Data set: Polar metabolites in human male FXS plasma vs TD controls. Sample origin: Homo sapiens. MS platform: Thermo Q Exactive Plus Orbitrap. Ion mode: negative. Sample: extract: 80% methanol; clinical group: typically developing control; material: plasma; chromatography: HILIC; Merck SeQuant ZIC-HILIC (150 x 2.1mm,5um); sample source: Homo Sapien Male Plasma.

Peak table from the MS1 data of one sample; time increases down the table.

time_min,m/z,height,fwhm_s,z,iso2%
4.62,216.089,3.7e5,50,-,-
4.62,200.094,3.4e5,52,-,-
4.62,190.073,3.4e5,69,-,-
4.62,183.067,3.4e5,47,-,-
4.62,214.073,3.3e5,50,-,-
4.62,156.056,3.3e5,14,-,-
4.62,127.050,3.2e5,26,-,-
4.62,119.060,3.2e5,50,-,-
4.62,228.089,2.8e5,27,-,-
4.62,196.062,2.7e5,47,-,-
4.62,158.071,2.7e5,46,-,-
4.62,152.046,2.7e5,52,-,-
4.62,89.013,2.6e5,13,-,-
4.62,147.030,2.4e5,14,-,-
4.62,211.073,2.4e5,40,-,-
4.62,155.035,2.1e5,30,-,-
4.62,169.051,2.1e5,40,-,-
4.62,158.035,2.0e5,32,-,-
4.62,199.073,2.0e5,13,-,-
4.62,191.093,1.9e5,50,-,-
4.62,148.062,1.9e5,75,-,-
4.62,177.041,1.9e5,14,-,-
4.62,135.019,1.9e5,50,-,-
4.62,178.061,1.8e5,33,-,-
4.62,142.040,1.8e5,49,-,-
4.62,185.046,1.8e5,49,-,-
4.62,226.073,1.7e5,25,-,-
4.62,204.088,1.7e5,77,-,-
4.62,176.082,1.7e5,50,-,-
4.62,215.093,1.6e5,10,-,-
4.62,199.062,1.6e5,57,-,-
4.62,203.057,1.6e5,82,-,-
4.62,170.046,1.5e5,37,-,-
4.62,115.029,1.3e5,32,-,-
4.62,172.051,1.2e5,34,-,-
4.62,252.100,1.2e5,40,-,-
4.62,187.098,1.2e5,11,-,-
4.62,212.057,1.2e5,50,-,-
4.62,164.057,1.1e5,17,-,-
4.62,219.088,1.0e5,34,-,-
